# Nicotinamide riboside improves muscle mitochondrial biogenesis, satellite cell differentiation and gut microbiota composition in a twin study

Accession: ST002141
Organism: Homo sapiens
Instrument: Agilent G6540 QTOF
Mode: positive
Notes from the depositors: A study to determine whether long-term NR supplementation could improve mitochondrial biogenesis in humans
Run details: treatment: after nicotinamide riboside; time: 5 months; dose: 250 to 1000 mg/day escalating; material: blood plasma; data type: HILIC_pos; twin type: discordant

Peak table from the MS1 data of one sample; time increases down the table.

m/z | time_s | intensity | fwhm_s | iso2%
128.079 | 171 | 4.7e2 | 7 | -
385.350 | 171 | 4.3e2 | 15 | -
160.107 | 172 | 4.1e2 | 4 | -
180.102 | 172 | 1.2e3 | 4 | -
237.233 | 172 | 8.0e2 | 5 | -
494.805 | 172 | 5.4e2 | 6 | -
309.297 | 172 | 5.0e2 | 22 | -
325.201 | 172 | 4.6e2 | 20 | -
226.159 | 173 | 1.5e3 | 53 | -
386.124 | 173 | 6.7e2 | 15 | -
162.127 | 173 | 7.8e2 | 4 | -
193.142 | 173 | 5.3e2 | 4 | -
72.044 | 173 | 4.3e2 | 10 | -
347.316 | 173 | 4.1e2 | 12 | -
382.379 | 174 | 8.2e2 | 21 | -
122.052 | 174 | 6.6e2 | 4 | -
665.462 | 175 | 5.3e2 | 4 | -
688.519 | 175 | 4.5e2 | 15 | -
312.323 | 175 | 6.5e2 | 5 | -
708.499 | 175 | 5.0e2 | 27 | -
300.201 | 175 | 4.8e2 | 16 | -
262.251 | 175 | 4.3e2 | 9 | -
150.126 | 175 | 4.2e2 | 24 | -
311.313 | 176 | 1.0e3 | 27 | -
601.470 | 176 | 5.6e2 | 20 | -
494.812 | 176 | 5.2e2 | 6 | -
672.527 | 176 | 4.6e2 | 60 | -
239.148 | 176 | 8.0e2 | 9 | -
158.963 | 176 | 6.5e2 | 11 | -
122.055 | 176 | 5.3e2 | 6 | -
166.086 | 176 | 5.1e2 | 9 | -
585.475 | 176 | 5.1e2 | 42 | -
498.400 | 176 | 5.0e2 | 10 | -
604.384 | 177 | 1.5e3 | 16 | -
145.134 | 177 | 1.2e3 | 3 | -
290.284 | 177 | 6.2e2 | 13 | -
391.343 | 177 | 5.8e2 | 19 | -
312.164 | 177 | 4.6e2 | 6 | -
408.330 | 177 | 4.4e2 | 11 | -
195.148 | 178 | 8.3e2 | 6 | -
145.984 | 178 | 7.4e2 | 10 | -
330.098 | 178 | 5.0e2 | 4 | -
557.441 | 178 | 5.0e2 | 4 | -
407.333 | 178 | 4.4e2 | 4 | -
881.511 | 178 | 4.4e2 | 7 | -
283.279 | 178 | 4.2e2 | 6 | -
599.501 | 178 | 1.4e3 | 5 | -
242.220 | 178 | 7.7e2 | 5 | -
283.177 | 178 | 6.2e2 | 10 | -
629.545 | 178 | 5.5e2 | 6 | -
226.179 | 179 | 8.2e2 | 12 | -
615.486 | 179 | 6.3e2 | 16 | -
396.332 | 179 | 6.2e2 | 7 | -
520.337 | 179 | 4.8e2 | 8 | -
234.098 | 179 | 4.6e2 | 13 | -
105.042 | 179 | 4.0e2 | 18 | -
395.356 | 180 | 1.3e3 | 43 | -
557.445 | 180 | 6.7e2 | 16 | -
218.077 | 180 | 6.3e2 | 18 | -
251.155 | 180 | 4.6e2 | 12 | -
312.159 | 180 | 4.1e2 | 6 | -
114.092 | 180 | 4.0e2 | 6 | -
282.277 | 180 | 6.4e2 | 13 | -
272.233 | 181 | 7.0e2 | 13 | -
440.368 | 181 | 4.9e2 | 6 | -
218.074 | 181 | 4.7e2 | 5 | -
675.676 | 181 | 4.5e2 | 27 | -
212.144 | 182 | 1.2e3 | 20 | -
196.128 | 182 | 6.4e2 | 2 | -
280.241 | 182 | 4.9e2 | 6 | -
334.303 | 182 | 4.0e2 | 13 | -
139.123 | 183 | 1.6e3 | 9 | -
227.174 | 183 | 1.4e3 | 15 | -
256.174 | 183 | 5.2e2 | 7 | -
187.057 | 183 | 4.3e2 | 5 | -
396.357 | 183 | 4.2e2 | 4 | -
231.171 | 183 | 9.9e2 | 5 | -
143.116 | 183 | 7.5e2 | 2 | -
197.128 | 183 | 6.7e2 | 8 | -
422.354 | 183 | 5.5e2 | 5 | -
243.207 | 183 | 4.6e2 | 11 | -
322.290 | 184 | 6.0e2 | 5 | -
496.338 | 184 | 5.6e2 | 12 | -
210.161 | 184 | 5.4e2 | 11 | -
265.116 | 184 | 5.2e2 | 12 | -
242.222 | 184 | 4.6e2 | 3 | -
174.124 | 184 | 4.0e2 | 16 | -
603.536 | 185 | 7.6e2 | 7 | -
351.328 | 185 | 7.1e2 | 8 | -
237.231 | 185 | 5.7e2 | 9 | -
195.185 | 185 | 5.5e2 | 4 | -
203.062 | 185 | 5.3e2 | 10 | -
201.103 | 185 | 4.5e2 | 5 | -
199.182 | 185 | 4.1e2 | 10 | -
199.128 | 186 | 7.5e2 | 13 | -
285.298 | 186 | 6.6e2 | 4 | -
364.307 | 186 | 4.7e2 | 14 | -
372.275 | 186 | 4.1e2 | 26 | -
541.450 | 186 | 6.9e2 | 7 | -
601.517 | 186 | 6.0e2 | 5 | -
234.221 | 186 | 5.2e2 | 7 | -
392.248 | 186 | 4.8e2 | 3 | -
354.344 | 186 | 4.1e2 | 8 | -
155.117 | 186 | 4.0e2 | 14 | -
309.297 | 187 | 6.8e2 | 4 | -
679.510 | 187 | 6.6e2 | 9 | -
125.938 | 187 | 8.3e2 | 5 | -
428.386 | 187 | 6.4e2 | 22 | -
86.908 | 188 | 1.5e3 | 4 | -
377.326 | 188 | 1.3e3 | 29 | -
322.285 | 188 | 6.8e2 | 5 | -
440.383 | 188 | 4.7e2 | 11 | -
300.205 | 188 | 4.7e2 | 7 | -
208.168 | 188 | 4.6e2 | 7 | -
262.253 | 188 | 4.6e2 | 21 | -
391.339 | 189 | 7.2e2 | 8 | -
628.499 | 189 | 6.5e2 | 29 | -
227.211 | 189 | 4.6e2 | 10 | -
340.351 | 189 | 4.0e2 | 4 | -
193.142 | 189 | 5.9e2 | 9 | -
359.121 | 189 | 5.4e2 | 7 | -
422.347 | 190 | 6.1e2 | 10 | -
280.237 | 190 | 4.0e2 | 4 | -
658.509 | 191 | 8.6e2 | 15 | -
408.331 | 191 | 5.3e2 | 9 | -
128.117 | 191 | 4.8e2 | 9 | -
746.559 | 191 | 4.4e2 | 9 | -
136.050 | 191 | 4.3e2 | 5 | -
243.288 | 192 | 1.0e3 | 11 | -
336.315 | 192 | 1.0e3 | 45 | -
158.067 | 192 | 8.8e2 | 11 | -
195.147 | 192 | 4.8e2 | 7 | -
251.153 | 192 | 4.1e2 | 6 | -
381.342 | 192 | 6.8e2 | 8 | -
111.092 | 192 | 5.9e2 | 6 | -
185.165 | 193 | 4.7e2 | 5 | -
158.963 | 193 | 4.6e2 | 3 | -
172.096 | 193 | 4.2e2 | 7 | -
396.358 | 193 | 4.1e2 | 6 | -
60.081 | 194 | 4.4e2 | 5 | -
203.064 | 194 | 7.5e2 | 6 | -
391.342 | 194 | 7.2e2 | 2 | -
282.281 | 194 | 5.4e2 | 6 | -
208.133 | 194 | 4.4e2 | 22 | -
212.145 | 195 | 8.9e2 | 7 | -
266.223 | 195 | 6.8e2 | 5 | -
206.192 | 195 | 4.2e2 | 7 | -
701.410 | 195 | 9.9e2 | 6 | -
143.118 | 195 | 8.8e2 | 4 | -
133.077 | 195 | 6.2e2 | 7 | -
266.152 | 196 | 9.7e2 | 3 | -
358.833 | 196 | 9.0e2 | 4 | -
422.303 | 196 | 8.9e2 | 5 | -
694.676 | 196 | 7.2e2 | 2 | -
274.873 | 196 | 7.0e2 | 2 | -
778.638 | 196 | 6.4e2 | 2 | -
195.186 | 196 | 5.4e2 | 10 | -
862.604 | 196 | 4.9e2 | 3 | -
156.042 | 197 | 1.8e3 | 9 | -
376.297 | 197 | 8.7e2 | 4 | -
1005.525 | 197 | 1.1e3 | 3 | 52
575.490 | 197 | 7.2e2 | 9 | -
183.005 | 197 | 7.1e2 | 4 | -
838.595 | 197 | 4.4e2 | 6 | -
1214.420 | 198 | 1.6e3 | 7 | -
591.386 | 198 | 1.2e3 | 7 | -
630.689 | 198 | 7.2e2 | 6 | -
1341.359 | 198 | 5.6e2 | 6 | 95
547.359 | 198 | 1.4e3 | 7 | -
1050.495 | 198 | 1.3e3 | 7 | -
1382.340 | 198 | 1.3e3 | 6 | -
473.323 | 198 | 1.2e3 | 7 | -
385.271 | 198 | 1.2e3 | 9 | -
489.319 | 198 | 9.9e2 | 7 | -
1173.439 | 198 | 8.2e2 | 6 | 65
625.315 | 198 | 7.7e2 | 10 | -
1467.304 | 198 | 6.2e2 | 6 | -
605.400 | 198 | 5.2e2 | 10 | -
1304.378 | 198 | 4.6e2 | 4 | -
1593.248 | 198 | 4.6e2 | 4 | -
503.334 | 199 | 1.7e3 | 7 | -
1298.379 | 199 | 1.5e3 | 6 | -
798.611 | 199 | 8.5e2 | 6 | -
1510.280 | 199 | 6.4e2 | 5 | -
626.318 | 199 | 5.3e2 | 8 | -
1428.314 | 199 | 4.1e2 | 5 | -
1384.340 | 200 | 1.9e3 | 6 | 51
1300.380 | 200 | 1.8e3 | 6 | 69
1468.299 | 200 | 1.6e3 | 6 | -
429.298 | 200 | 1.4e3 | 8 | -
1470.302 | 200 | 9.7e2 | 6 | 48
1089.477 | 200 | 8.4e2 | 6 | 64
1301.378 | 200 | 7.4e2 | 4 | -
1257.399 | 200 | 6.6e2 | 6 | -
577.370 | 200 | 5.9e2 | 10 | -
126.920 | 200 | 5.6e2 | 2 | -
459.308 | 200 | 1.9e3 | 9 | -
1134.455 | 200 | 1.3e3 | 6 | 43
445.293 | 200 | 1.1e3 | 7 | -
1466.304 | 200 | 9.8e2 | 6 | -
1550.265 | 200 | 9.5e2 | 6 | -
294.844 | 200 | 8.9e2 | 6 | -
714.651 | 200 | 8.1e2 | 7 | -
635.412 | 200 | 7.3e2 | 9 | -
1425.325 | 200 | 6.3e2 | 5 | 88
922.556 | 200 | 6.1e2 | 7 | -
1388.337 | 200 | 5.7e2 | 6 | -
592.390 | 200 | 4.8e2 | 4 | -
1300.874 | 200 | 4.6e2 | 4 | -
621.396 | 200 | 4.5e2 | 9 | -
1509.271 | 200 | 4.1e2 | 4 | -
1004.512 | 200 | 4.0e2 | 2 | -
1552.263 | 201 | 1.5e3 | 6 | 63
376.807 | 201 | 1.2e3 | 6 | -
401.266 | 201 | 1.1e3 | 8 | -
1133.459 | 201 | 9.2e2 | 6 | -
517.350 | 201 | 8.5e2 | 8 | -
1005.516 | 201 | 8.4e2 | 3 | -
533.344 | 201 | 8.2e2 | 7 | -
462.766 | 201 | 6.2e2 | 4 | -
1260.396 | 201 | 5.9e2 | 6 | -
1594.242 | 201 | 5.3e2 | 5 | 72
1257.892 | 201 | 4.5e2 | 4 | -
1512.280 | 201 | 4.5e2 | 4 | -
966.533 | 202 | 1.0e3 | 6 | -
546.729 | 202 | 7.4e2 | 5 | -
561.376 | 202 | 6.5e2 | 9 | -
265.131 | 202 | 6.3e2 | 8 | -
1088.475 | 202 | 5.5e2 | 5 | -
545.733 | 202 | 4.2e2 | 5 | -
371.255 | 202 | 1.8e3 | 8 | -
196.073 | 202 | 1.5e3 | 4 | -
357.241 | 202 | 8.2e2 | 8 | -
336.184 | 202 | 5.4e2 | 7 | -
466.294 | 203 | 5.8e2 | 9 | -
277.104 | 203 | 4.2e2 | 4 | -
430.301 | 203 | 4.0e2 | 5 | -
282.817 | 203 | 1.5e3 | 2 | -
322.285 | 203 | 4.2e2 | 4 | -
817.714 | 205 | 1.8e3 | 2 | -
838.644 | 205 | 1.7e3 | 2 | -
859.575 | 205 | 1.7e3 | 2 | -
861.570 | 205 | 1.7e3 | 2 | -
836.645 | 205 | 1.5e3 | 2 | -
840.641 | 205 | 1.3e3 | 2 | -
880.500 | 205 | 1.3e3 | 2 | -
985.149 | 205 | 8.9e2 | 2 | -
857.577 | 205 | 8.8e2 | 2 | -
924.360 | 205 | 8.6e2 | 4 | -
905.424 | 205 | 8.5e2 | 4 | -
899.438 | 205 | 8.0e2 | 2 | -
878.504 | 205 | 7.3e2 | 4 | -
1002.083 | 205 | 7.2e2 | 3 | -
842.639 | 205 | 6.9e2 | 3 | -
865.564 | 205 | 5.2e2 | 2 | -
222.112 | 205 | 5.0e2 | 2 | -
557.443 | 205 | 4.9e2 | 8 | -
928.352 | 205 | 4.9e2 | 3 | -
983.154 | 205 | 4.3e2 | 4 | -
1006.080 | 205 | 1.9e3 | 2 | -
1008.075 | 205 | 1.8e3 | 3 | -
1010.073 | 205 | 1.7e3 | 4 | -
350.327 | 205 | 1.6e3 | 6 | -
819.710 | 205 | 1.2e3 | 2 | -
784.282 | 205 | 1.1e3 | 2 | -
634.417 | 205 | 1.0e3 | 4 | -
1012.072 | 205 | 1.0e3 | 3 | -
1004.081 | 205 | 1.0e3 | 3 | -
166.086 | 205 | 9.6e2 | 3 | -
863.566 | 205 | 8.4e2 | 3 | -
488.550 | 205 | 8.0e2 | 10 | -
377.324 | 205 | 7.8e2 | 6 | -
989.143 | 205 | 7.7e2 | 3 | -
987.146 | 205 | 7.4e2 | 4 | -
91.965 | 205 | 7.1e2 | 4 | -
782.285 | 205 | 6.5e2 | 4 | -
926.356 | 205 | 6.1e2 | 4 | -
1014.068 | 205 | 5.8e2 | 3 | -
991.141 | 205 | 5.7e2 | 3 | -
962.221 | 205 | 5.6e2 | 3 | -
409.369 | 205 | 4.9e2 | 5 | -
213.197 | 205 | 4.7e2 | 5 | -
585.475 | 205 | 4.5e2 | 4 | -
375.099 | 205 | 4.4e2 | 4 | -
116.891 | 206 | 1.9e3 | 3 | -
412.619 | 206 | 1.5e3 | 5 | -
486.553 | 206 | 1.3e3 | 11 | -
560.486 | 206 | 1.3e3 | 4 | -
484.554 | 206 | 1.2e3 | 5 | -
636.417 | 206 | 1.1e3 | 7 | -
710.347 | 206 | 9.7e2 | 4 | -
562.482 | 206 | 9.3e2 | 4 | -
414.617 | 206 | 8.2e2 | 4 | -
708.349 | 206 | 7.9e2 | 3 | -
364.338 | 206 | 7.6e2 | 7 | -
189.056 | 206 | 7.2e2 | 3 | -
786.275 | 206 | 7.1e2 | 5 | -
425.367 | 206 | 6.3e2 | 4 | -
992.100 | 206 | 6.0e2 | 3 | -
266.754 | 206 | 5.2e2 | 4 | -
556.485 | 206 | 5.1e2 | 6 | -
384.349 | 206 | 5.1e2 | 4 | -
564.478 | 206 | 5.0e2 | 9 | -
490.546 | 206 | 4.7e2 | 13 | -
150.128 | 206 | 4.1e2 | 7 | -
264.755 | 206 | 2.1e3 | 4 | -
334.694 | 206 | 1.7e3 | 11 | -
410.623 | 206 | 1.4e3 | 9 | -
558.488 | 206 | 1.1e3 | 4 | -
340.685 | 206 | 9.4e2 | 9 | -
190.823 | 206 | 9.1e2 | 6 | -
706.353 | 206 | 6.3e2 | 4 | -
712.344 | 206 | 6.3e2 | 5 | -
632.418 | 206 | 4.5e2 | 6 | -
338.688 | 207 | 1.8e3 | 12 | -
408.626 | 208 | 7.6e2 | 7 | -
227.032 | 208 | 5.1e2 | 9 | -
71.037 | 209 | 7.0e2 | 6 | -
191.056 | 209 | 4.7e2 | 6 | -
520.339 | 209 | 4.6e2 | 10 | -
181.131 | 210 | 4.2e2 | 6 | -
636.414 | 210 | 4.1e2 | 7 | -
435.273 | 211 | 4.3e2 | 7 | -
101.060 | 211 | 4.2e2 | 9 | -
464.192 | 211 | 7.5e2 | 6 | -
308.115 | 211 | 5.1e2 | 9 | -
121.032 | 211 | 4.1e2 | 6 | -
336.322 | 212 | 1.5e3 | 9 | -
189.058 | 212 | 1.5e3 | 12 | -
366.372 | 212 | 1.1e3 | 6 | -
594.159 | 212 | 5.8e2 | 7 | -
469.389 | 212 | 5.8e2 | 9 | -
254.806 | 212 | 5.6e2 | 9 | -
472.578 | 212 | 5.5e2 | 9 | -
170.854 | 212 | 4.8e2 | 13 | -
239.085 | 212 | 4.8e2 | 6 | -
313.157 | 212 | 4.7e2 | 7 | -
1004.076 | 212 | 4.4e2 | 7 | -
225.034 | 213 | 1.6e3 | 7 | -
269.976 | 213 | 1.4e3 | 4 | -
184.046 | 213 | 9.6e2 | 6 | -
349.952 | 213 | 8.8e2 | 4 | -
146.081 | 213 | 8.3e2 | 4 | -
181.134 | 213 | 7.3e2 | 11 | -
346.132 | 213 | 6.9e2 | 13 | -
337.326 | 213 | 6.9e2 | 5 | -
227.175 | 213 | 6.3e2 | 9 | -
435.177 | 213 | 6.0e2 | 8 | -
1010.066 | 213 | 5.0e2 | 4 | -
191.999 | 213 | 5.0e2 | 4 | -
392.652 | 213 | 4.5e2 | 7 | -
115.061 | 213 | 4.0e2 | 6 | -
271.973 | 213 | 1.2e3 | 3 | -
285.006 | 213 | 1.2e3 | 5 | -
312.154 | 213 | 1.1e3 | 6 | -
292.903 | 213 | 9.9e2 | 3 | -
408.179 | 213 | 9.7e2 | 7 | -
277.731 | 213 | 8.8e2 | 7 | -
258.101 | 213 | 8.0e2 | 10 | -
396.646 | 213 | 7.3e2 | 10 | -
266.108 | 213 | 7.1e2 | 10 | -
260.071 | 213 | 6.9e2 | 9 | -
544.513 | 213 | 6.8e2 | 9 | -
547.399 | 213 | 6.4e2 | 13 | -
992.099 | 213 | 6.3e2 | 7 | -
394.648 | 213 | 5.9e2 | 10 | -
283.176 | 213 | 5.6e2 | 10 | -
127.086 | 213 | 4.7e2 | 7 | -
234.221 | 213 | 4.4e2 | 4 | -
283.007 | 214 | 1.9e3 | 4 | -
275.734 | 214 | 1.2e3 | 6 | -
276.196 | 214 | 1.1e3 | 17 | -
122.081 | 214 | 1.0e3 | 9 | -
312.158 | 214 | 9.2e2 | 9 | -
273.738 | 214 | 8.9e2 | 8 | -
223.063 | 214 | 8.6e2 | 4 | -
157.134 | 214 | 7.4e2 | 10 | -
187.073 | 214 | 6.7e2 | 4 | -
114.066 | 214 | 6.6e2 | 6 | -
381.341 | 214 | 6.1e2 | 7 | -
275.096 | 214 | 5.4e2 | 14 | -
472.571 | 214 | 5.1e2 | 5 | -
296.117 | 214 | 5.0e2 | 7 | -
372.269 | 214 | 4.6e2 | 4 | -
334.310 | 214 | 4.0e2 | 10 | -
376.298 | 214 | 1.5e3 | 9 | -
320.717 | 214 | 8.6e2 | 13 | -
497.425 | 214 | 7.1e2 | 7 | -
318.720 | 214 | 6.9e2 | 11 | -
468.580 | 214 | 6.4e2 | 13 | -
290.105 | 214 | 6.2e2 | 10 | -
675.675 | 214 | 6.1e2 | 8 | -
211.146 | 214 | 5.5e2 | 9 | -
416.188 | 214 | 5.1e2 | 5 | -
262.253 | 214 | 4.9e2 | 6 | -
322.288 | 214 | 4.7e2 | 13 | -
280.123 | 214 | 4.5e2 | 2 | -
81.988 | 214 | 4.3e2 | 7 | -
542.513 | 214 | 4.0e2 | 11 | -
618.443 | 214 | 4.0e2 | 11 | -
